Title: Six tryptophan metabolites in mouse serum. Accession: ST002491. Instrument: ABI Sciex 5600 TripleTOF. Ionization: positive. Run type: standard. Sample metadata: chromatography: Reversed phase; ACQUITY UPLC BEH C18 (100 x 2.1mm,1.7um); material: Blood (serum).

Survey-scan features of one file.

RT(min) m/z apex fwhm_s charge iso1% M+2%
14.06 802.043 1.6e3 19 2 115 -
14.06 864.551 1.5e3 24 - - -
14.06 793.060 1.3e3 26 - - -
14.06 845.540 1.2e3 76 - - -
14.10 751.544 4.5e3 76 - - -
14.10 758.169 2.7e3 14 - - -
14.10 787.028 1.2e3 19 - - -
14.14 766.539 3.9e3 71 - - -
14.14 339.181 2.7e3 183 1 26 -
14.14 874.574 1.8e3 21 - - -
14.14 803.568 1.6e3 19 - - -
14.14 575.501 1.4e3 14 - - -
14.14 664.425 1.3e3 19 - - -
14.14 838.550 1.2e3 119 - - -
14.18 504.343 2.8e3 135 - - -
14.22 824.570 2.2e3 12 - - -
14.22 806.054 1.7e3 17 - - -
14.22 814.542 1.5e3 36 - - -
14.22 421.750 1.3e3 36 - - -
14.22 841.578 1.3e3 31 - - -
14.26 365.135 3.0e3 17 - - -
14.26 411.769 2.8e3 242 - - -
14.26 420.752 2.8e3 97 1 36 -
14.26 783.070 2.0e3 45 - - -
14.30 793.562 4.5e3 38 - - -
14.30 782.079 2.1e3 14 - - -
14.30 784.074 1.7e3 36 - - -
14.30 862.510 1.6e3 59 - - -
14.34 784.582 2.9e5 102 - - -
14.34 716.521 5.3e3 100 1 58 -
14.34 767.542 1.8e3 14 - - -
14.34 449.328 1.4e3 12 - - -
14.34 817.575 1.3e3 14 - - -
14.34 743.547 1.3e3 19 - - -
14.38 335.125 1.1e4 7 1 21 -
14.38 313.144 1.0e4 7 - - -
14.38 748.526 8.6e3 71 - - -
14.38 149.022 1.9e3 7 - - -
14.38 738.504 1.3e3 33 - - -
14.41 750.541 7.5e3 90 - - -
14.41 313.234 1.8e3 10 - - -
14.41 822.547 1.7e3 12 1 61 -
14.41 775.554 1.6e3 21 - - -
14.41 851.566 1.3e3 31 - - -
14.41 391.282 1.3e3 78 - - -
14.45 399.250 6.7e4 7 - - -
14.45 421.233 2.4e4 7 - - -
14.45 780.070 1.6e3 19 - - -
14.49 892.537 1.3e3 24 - - -
14.53 758.168 2.0e3 21 - - -
14.53 760.469 1.7e3 21 - - -
14.53 825.046 1.3e3 21 - - -
14.53 803.049 1.3e3 36 - - -
14.57 848.551 1.8e3 7 - - -
14.57 395.220 1.2e3 21 - - -
14.61 766.573 2.1e3 45 - - -
14.61 782.075 2.0e3 21 - - -
14.61 814.552 1.8e3 26 1 76 -
14.61 874.568 1.8e3 50 - - -
14.61 301.142 1.8e3 10 - - -
14.61 962.557 1.3e3 52 - - -
14.65 794.586 6.4e3 57 - - -
14.65 469.186 3.0e3 10 - - -
14.65 776.575 1.9e3 17 - - -
14.65 859.596 1.6e3 112 - - -
14.69 371.101 3.4e3 12 - - -
14.69 795.568 2.6e3 86 - - -
14.69 795.063 1.4e3 69 - - -
14.73 412.271 1.7e3 200 2 45 -
14.73 798.563 1.6e3 10 - - -
14.73 824.551 1.4e3 17 - - -
14.81 807.069 1.5e3 26 - - -
14.85 744.567 5.2e3 12 - - -
14.89 766.553 5.0e3 19 - - -
14.89 825.560 1.6e3 14 - - -
14.89 421.255 1.3e3 64 - - -
14.93 872.553 1.6e3 93 - - -
14.97 851.578 1.7e3 55 - - -
14.97 824.577 1.4e3 29 - - -
14.97 507.363 1.3e3 124 1 43 -
14.97 886.509 1.3e3 52 - - -
15.05 718.531 1.6e3 71 - - -
15.09 831.567 5.2e3 116 - - -
15.09 284.295 3.4e3 14 1 27 -
15.09 841.574 1.8e3 88 - - -
15.09 814.561 1.4e3 19 - - -
15.13 856.581 1.5e4 114 1 56 24
15.13 832.580 5.5e3 195 - - -
15.13 506.360 3.2e3 116 - - -
15.13 608.392 1.9e3 21 - - -
15.17 810.595 1.9e4 349 - - -
15.29 817.564 1.7e3 78 - - -
15.29 770.567 1.5e3 29 - - -
15.29 823.549 1.2e3 31 - - -
15.33 830.563 1.0e4 112 - - -
15.33 436.778 2.2e3 119 - - -
15.33 842.578 1.4e3 36 - - -
15.37 837.609 5.0e3 166 - - -
15.37 840.570 2.8e3 131 - - -
15.37 832.954 1.3e3 12 - - -
15.44 797.592 1.5e3 17 - - -
15.48 445.764 1.6e3 133 - - -
15.56 809.586 3.4e4 204 - - -
15.56 795.606 2.0e3 57 - - -
15.56 824.565 2.0e3 55 - - -
15.56 874.568 1.8e3 40 - - -
15.56 872.564 1.6e3 50 1 67 -
15.60 766.570 5.0e3 124 - - -
15.60 740.522 3.3e3 114 - - -
15.60 742.570 2.3e3 83 - - -
15.68 794.601 3.0e3 14 - - -
15.72 801.578 2.5e3 17 - - -
15.72 798.551 1.6e3 31 - - -
15.72 888.518 1.4e3 24 - - -
15.72 414.772 1.3e3 74 - - -
15.76 834.599 1.1e5 183 1 57 19
15.76 770.597 3.1e3 64 - - -
15.76 720.552 1.8e3 95 - - -
15.76 814.552 1.7e3 24 - - -
15.76 423.768 1.5e3 109 - - -
15.76 743.576 1.4e3 102 - - -
15.80 764.559 2.8e3 71 - - -
15.80 851.594 1.7e3 31 - - -
15.84 794.585 6.9e3 12 - - -
15.84 429.318 3.1e3 14 - - -
15.84 424.363 2.7e3 14 1 34 -
15.84 468.391 2.4e3 12 - - -
15.84 385.292 2.0e3 19 1 39 -
15.84 759.635 1.4e3 14 - - -
15.88 767.576 2.5e3 105 - - -
15.92 380.337 1.9e3 14 - - -
15.92 437.279 1.4e3 145 2 56 -
15.96 808.581 8.1e4 173 - - -
15.96 742.540 4.6e3 43 - - -
15.96 741.525 2.0e3 93 - - -
15.96 775.566 1.8e3 17 - - -
15.96 432.251 1.7e3 90 - - -
16.00 828.550 2.1e4 95 1 55 -
16.00 838.609 1.5e3 45 - - -
16.00 803.555 1.5e3 38 - - -
16.00 839.559 1.3e3 43 - - -
16.04 794.601 4.4e3 26 - - -
16.04 423.263 2.2e3 90 - - -
16.04 816.572 2.1e3 116 - - -
16.08 805.560 2.0e3 45 2 72 -
16.08 765.560 1.5e3 69 - - -
16.12 806.568 2.1e5 95 1 51 -
16.12 818.590 1.1e4 276 - - -
16.12 865.519 1.7e3 19 - - -
16.12 846.548 1.5e3 24 1 72 -
16.12 813.538 1.5e3 48 2 92 -
16.16 850.575 3.6e3 143 - - -
16.16 799.598 1.4e3 24 - - -
16.20 745.592 3.6e3 114 - - -
16.20 385.165 1.9e3 17 - - -
16.20 184.073 1.6e3 21 - - -
16.20 778.569 1.4e3 50 - - -
16.24 800.579 5.1e3 64 - - -
16.24 422.761 3.0e3 93 - - -
16.24 385.168 1.9e3 97 - - -
16.24 842.571 1.6e3 43 - - -
16.24 844.530 1.2e3 12 - - -
16.28 431.749 2.3e3 88 - - -
16.28 774.550 1.8e3 59 - - -
16.32 851.586 2.2e3 17 - - -
16.32 743.540 1.7e3 64 1 51 -
16.32 801.546 1.5e3 10 - - -
16.32 860.497 1.3e3 43 - - -
16.36 812.540 2.2e3 86 - - -
16.39 742.573 2.0e3 48 - - -
16.39 718.570 1.5e3 26 - - -
16.39 814.572 1.4e3 14 - - -
16.39 819.065 1.3e3 19 - - -
16.39 882.496 1.3e3 43 - - -
16.43 849.554 1.7e3 24 - - -
16.43 876.598 1.6e3 36 - - -
16.43 810.533 1.5e3 24 - - -
16.43 789.552 1.3e3 29 - - -
16.47 432.752 1.8e3 109 - - -
16.47 761.653 1.6e3 29 - - -
16.51 769.592 6.2e3 138 - - -
16.51 824.553 2.4e3 59 - - -
16.51 811.537 2.0e3 81 - - -
16.51 817.549 1.4e3 17 - - -
16.51 855.568 1.4e3 21 - - -
16.51 835.538 1.2e3 26 1 79 -
16.55 794.589 8.7e3 36 1 46 -
16.55 744.588 6.4e3 147 - - -
16.55 707.541 2.4e3 50 - - -
16.55 826.550 1.5e3 55 - - -
16.55 906.566 1.5e3 17 - - -
16.55 798.547 1.5e3 31 - - -
16.55 764.549 1.4e3 21 - - -
16.59 795.572 3.5e3 133 - - -
16.59 758.163 2.3e3 50 1 55 -
16.59 808.073 1.3e3 36 - - -
16.63 759.172 2.2e3 19 - - -
16.63 782.093 1.7e3 17 - - -
16.63 721.558 1.6e3 17 - - -
16.63 827.589 1.5e3 19 - - -
16.67 825.552 2.2e3 86 - - -
16.67 789.045 1.6e3 21 2 128 -
16.67 805.054 1.6e3 12 - - -
16.67 807.503 1.6e3 19 - - -
16.67 803.590 1.3e3 26 - - -
16.71 788.533 2.8e3 17 1 74 -
16.71 632.277 1.8e3 14 - - -
16.71 851.588 1.5e3 24 - - -
16.71 863.506 1.5e3 29 1 57 -
16.71 901.511 1.3e3 14 - - -
16.71 789.032 1.3e3 33 - - -
16.71 861.503 1.3e3 26 - - -
16.75 768.588 1.1e4 135 - - -
16.75 764.595 2.1e3 38 - - -
16.75 823.599 2.0e3 45 - - -
16.75 788.554 1.8e3 17 - - -
16.75 861.619 1.6e3 33 - - -
16.75 881.476 1.4e3 21 - - -
16.79 800.541 3.4e3 33 1 43 50
16.79 852.603 1.7e3 29 - - -
16.79 825.041 1.5e3 26 - - -
16.83 794.602 9.1e3 100 - - -
16.83 858.593 2.7e3 26 - - -
16.83 811.038 1.9e3 24 - - -
16.83 764.524 1.8e3 10 - - -
16.83 771.065 1.6e3 52 - - -
16.83 838.616 1.5e3 12 - - -
16.83 363.183 1.4e3 83 - - -
16.83 143.958 1.3e3 233 - - -
16.87 757.623 2.0e3 19 - - -
16.87 769.558 1.9e3 26 - - -
16.87 843.572 1.6e3 29 - - -
16.87 874.560 1.5e3 31 - - -
16.91 761.586 4.5e5 133 - - -
16.91 792.586 1.0e4 112 - - -
16.91 776.576 2.7e3 43 - - -
16.91 862.504 2.5e3 17 - - -
16.91 812.551 2.4e3 12 2 102 -
16.91 758.191 1.8e3 17 - - -
16.91 826.054 1.7e3 38 2 98 -
16.91 824.539 1.4e3 21 - - -
16.95 785.587 1.1e5 209 1 30 -
16.95 814.562 2.1e3 95 - - -
16.95 570.455 1.4e3 24 - - -
16.95 802.049 1.4e3 19 2 125 -
16.99 820.587 9.6e3 169 - - -
16.99 438.379 5.8e3 21 - - -
16.99 399.307 3.7e3 26 1 35 -
16.99 394.353 3.3e3 29 - - -
16.99 771.565 3.2e3 21 - - -
16.99 526.428 2.7e3 19 - - -
16.99 742.531 2.4e3 14 - - -
16.99 796.523 2.0e3 17 1 72 -
16.99 849.537 1.9e3 21 - - -
16.99 412.270 1.9e3 24 2 41 -
16.99 804.547 1.8e3 31 - - -
16.99 808.032 1.7e3 19 - - -
16.99 632.281 1.5e3 14 - - -
16.99 803.053 1.5e3 36 2 92 -
16.99 779.552 1.5e3 14 - - -
16.99 822.539 1.4e3 59 - - -
16.99 421.258 1.3e3 19 - - -
16.99 389.267 1.2e3 21 - - -
17.03 793.587 6.7e3 133 - - -
17.03 443.334 6.4e3 21 - - -
17.03 706.537 4.1e3 69 - - -
17.03 756.545 3.9e3 36 - - -
17.03 791.052 2.5e3 48 - - -
17.03 798.532 2.4e3 17 1 80 -
17.03 842.522 2.4e3 19 - - -
17.03 406.752 2.0e3 14 - - -
17.03 377.325 1.7e3 14 - - -
17.03 531.384 1.4e3 12 - - -
17.07 772.584 2.6e4 195 - - -
17.07 774.589 4.2e3 102 - - -
17.07 780.054 3.9e3 17 - - -
17.07 757.166 2.6e3 17 - - -
17.07 864.523 2.2e3 17 - - -
17.07 527.433 1.8e3 12 - - -
17.07 761.709 1.5e3 17 - - -
17.07 813.557 1.4e3 38 - - -
17.11 829.560 4.3e3 17 - - -
17.11 812.538 4.0e3 26 - - -
17.11 482.404 3.7e3 21 - - -
17.11 788.599 2.9e3 74 - - -
17.11 803.591 2.7e3 40 - - -
17.11 860.612 2.6e3 128 - - -
17.11 487.360 2.4e3 19 - - -
17.11 775.564 2.4e3 12 - - -
17.11 822.037 2.2e3 14 - - -
17.11 800.037 2.1e3 38 - - -
17.15 828.541 5.4e3 24 - - -
17.15 791.568 3.6e3 95 - - -
17.15 848.540 3.0e3 29 - - -
17.15 789.038 2.5e3 19 - - -
17.15 444.337 2.1e3 31 - - -
17.15 392.282 2.0e3 19 - - -
17.15 752.548 2.0e3 19 - - -
17.15 779.560 2.0e3 14 - - -
17.15 825.054 1.8e3 48 - - -
17.19 774.578 6.1e3 21 - - -
17.19 797.587 3.9e3 26 - - -
17.19 784.067 3.1e3 17 - - -
17.19 786.535 3.0e3 26 - - -
17.19 782.063 2.9e3 48 - - -
17.19 880.474 2.5e3 21 - - -
17.19 765.538 2.0e3 26 - - -
17.19 341.179 1.7e3 40 - - -
17.19 421.350 1.6e3 12 - - -
17.19 876.594 1.2e3 19 - - -
17.23 767.584 2.8e3 21 - - -
17.23 480.335 1.7e3 21 - - -
17.23 852.463 1.7e3 38 - - -
17.23 813.038 1.5e3 17 - - -
17.23 409.750 1.4e3 12 2 56 -
17.27 825.553 4.0e3 14 - - -
17.27 757.156 3.8e3 50 - - -
17.27 745.595 3.7e3 10 - - -
17.27 408.251 3.5e3 48 - - -
17.27 794.062 3.4e3 14 2 135 -
17.27 411.772 3.1e3 29 - - -
17.27 759.640 2.6e3 26 - - -
17.27 829.539 2.0e3 24 - - -
17.31 783.069 4.0e3 12 - - -
17.31 782.075 3.4e3 26 - - -
17.31 801.042 2.9e3 19 - - -
17.31 805.563 2.3e3 10 - - -
17.34 735.571 1.2e4 140 1 37 -
17.34 758.158 5.3e3 19 2 50 -
17.34 799.535 4.0e3 45 - - -
17.34 840.513 3.9e3 7 - - -
17.34 406.746 2.5e3 43 - - -
17.34 800.607 2.2e3 14 - - -
17.34 810.532 2.1e3 31 - - -
17.34 848.523 2.0e3 21 - - -
17.34 436.779 1.6e3 26 - - -
17.34 850.538 1.3e3 14 - - -
17.38 801.566 5.6e3 19 - - -
17.38 826.584 4.7e3 14 - - -
17.38 860.499 2.8e3 50 1 52 -
17.38 801.032 2.0e3 19 - - -
17.38 760.644 1.7e3 19 - - -
17.42 787.596 9.1e3 197 - - -
17.42 776.575 3.9e3 21 - - -
17.42 880.484 3.5e3 31 - - -
17.42 757.553 3.2e3 17 - - -
17.42 650.435 3.1e3 40 - - -
17.42 766.568 3.0e3 14 - - -
17.42 791.582 2.9e3 29 - - -
17.42 812.549 2.7e3 21 - - -
17.42 409.249 2.5e3 26 - - -
17.42 824.582 2.5e3 24 - - -
17.42 653.426 2.3e3 19 - - -
17.42 757.140 1.9e3 29 - - -
17.42 420.752 1.9e3 14 - - -
17.46 763.592 1.3e4 166 - - -
17.46 851.577 3.2e3 14 - - -
17.46 849.556 2.4e3 14 - - -
17.46 690.468 1.2e3 12 - - -
17.50 773.587 1.3e4 211 - - -
17.50 782.057 4.2e3 10 - - -
17.50 837.601 3.0e3 14 - - -
17.50 757.604 2.5e3 26 - - -
17.50 392.280 2.2e3 17 - - -
17.50 407.249 2.1e3 26 - - -
17.50 799.595 1.9e3 14 - - -
17.54 758.170 5.6e3 17 - - -
17.54 760.670 4.0e3 12 - - -
17.54 791.042 2.7e3 33 - - -
17.54 832.566 2.4e3 14 - - -
17.54 184.073 1.4e3 12 - - -
17.58 821.587 6.7e3 76 1 55 -
17.58 399.769 5.8e3 173 - - -
17.58 850.585 5.7e3 21 - - -
17.58 745.595 4.0e3 26 - - -
17.58 339.162 3.5e3 7 - - -
17.58 706.460 3.1e3 33 - - -
17.58 843.528 2.8e3 48 - - -
17.58 821.533 1.9e3 31 - - -
17.58 804.551 1.9e3 14 - - -
17.58 848.557 1.7e3 29 - - -
17.62 764.520 5.0e3 12 - - -
17.62 833.584 3.5e3 14 - - -
17.62 808.025 3.1e3 12 - - -
17.62 801.045 2.6e3 17 - - -
17.62 820.526 1.6e3 33 - - -
17.66 756.150 7.8e3 24 - - -
17.66 837.613 3.9e3 36 - - -
17.66 406.251 2.8e3 12 - - -
17.66 876.580 1.9e3 21 - - -
17.66 409.747 1.3e3 14 - - -
17.70 769.559 8.9e3 19 - - -
17.70 819.599 7.3e3 21 - - -
17.70 774.597 4.2e3 38 - - -
17.70 848.537 3.5e3 10 - - -
17.70 777.554 3.4e3 19 - - -
17.70 761.670 1.3e3 12 - - -
17.74 757.177 3.7e3 12 - - -
17.74 783.069 3.6e3 17 1 69 -
17.74 797.579 3.3e3 29 - - -
